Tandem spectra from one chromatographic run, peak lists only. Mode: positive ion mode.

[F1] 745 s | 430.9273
ProductMz: 227.0630,159.0412,228.0651,415.4521,229.0708,363.1003,429.3801,177.1969,295.0817,91.0226,321.0103,362.3680,415.3617,397.4317,409.8863,428.4494,183.1611,201.2306
Abundance: 100,12,7,6,5,4,4,4,3,3,3,2,2,2,2,2,2,2

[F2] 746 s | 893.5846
ProductMz: 539.3716,540.3749,615.4047,541.3784,227.0043,538.3664,420.9846,266.0262,431.0136,616.4158,470.0413,570.3905,760.9883,890.7390,891.7551,216.9700,494.6750,538.8970,891.9216,229.1637,255.0088,544.5909,403.0460,407.0404,556.3671
Abundance: 100,44,10,8,7,6,4,4,4,4,4,3,3,3,3,3,3,3,3,2,2,2,2,2,2

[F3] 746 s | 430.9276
ProductMz: 227.0054,159.0012,429.4193,429.2740,90.9952,228.0072,293.2003,397.3323,130.0173,149.0577,183.1423,229.0131,266.0346,226.8764,390.4034,363.0130,228.0442,429.3464,88.0198,188.0095,226.0945,298.2193,261.1869,415.3449,428.3887,311.3667,365.0712,175.1370,361.2665,312.3550,295.0101
Abundance: 100,36,32,17,11,9,9,8,8,8,7,7,7,7,7,7,7,7,7,7,7,7,6,6,6,6,6,6,6,6,5

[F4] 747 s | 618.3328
ProductMz: 315.1328,521.3490,577.4274,333.1475,579.4238,523.3487,317.1307,522.3527,578.4311,316.1363,335.1480,580.4316,334.1494,562.3870,524.3520,318.1375,301.0970,336.1490,563.3981,297.1763,299.0982,287.1762,237.1606,253.1210,565.3961,522.4117,238.1667,299.1712,564.3831,191.1888,581.4283,271.1411,466.2570,577.5628
Abundance: 100,78,74,43,34,34,30,26,22,18,15,11,9,9,8,7,5,4,4,4,3,3,3,3,3,3,3,3,3,2,2,2,2,2

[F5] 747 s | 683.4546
ProductMz: 227.0075,287.2120,517.3438,681.5817,130.0184,430.1249,474.0776,106.9778,159.0026,260.1938,286.3524,395.4024,311.3532,334.1758,681.7379,522.7227,680.7789,297.1570,680.0779,257.1238,610.0346,228.0136,465.0671,557.4259,680.6229,403.3302,463.3645,618.0102,214.1353,405.2312,155.1009,440.3110,614.4841,227.0503,258.1558,567.0385
Abundance: 100,42,39,38,36,36,35,33,32,30,29,29,27,27,27,26,26,25,25,25,25,24,24,24,24,24,24,23,22,22,22,22,22,21,21,21

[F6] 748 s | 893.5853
ProductMz: 539.2372,540.2391,541.2456,538.2283,615.2496,362.9194,555.2339,265.9572,158.9609,226.9532,462.0420,448.2470,540.3246,521.5921,542.9565,570.2508,689.9825,824.8225,337.2248,441.3422
Abundance: 100,44,11,6,6,4,4,4,3,3,2,2,2,2,2,2,2,2,2,2

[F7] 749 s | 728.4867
ProductMz: 685.4363,226.9537,592.8307,158.9622,657.3568,725.4084,252.8721,301.0111,569.3044,141.0545,504.3301,219.9642,297.2282,301.2087,686.4414,680.3522,661.2236,378.8989,487.9413,177.0403,251.0997,497.3416,216.9197,164.0597,523.6049,533.8469,430.8989,478.8266,638.1022,197.0115,320.8679,529.0295,725.4540,380.9084,511.8174,517.9865
Abundance: 100,74,55,44,42,38,36,36,36,36,34,33,33,33,33,32,32,31,31,30,29,29,27,27,27,26,25,25,25,25,25,25,25,24,24,24

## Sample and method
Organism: Cyanobacteria
Instrument: maXis
Preparation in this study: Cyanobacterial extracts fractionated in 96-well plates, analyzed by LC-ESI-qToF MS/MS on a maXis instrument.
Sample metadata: method: LC-ESI-qToF MS/MS, maXis
Dataset: Cyanobacteria
MassIVE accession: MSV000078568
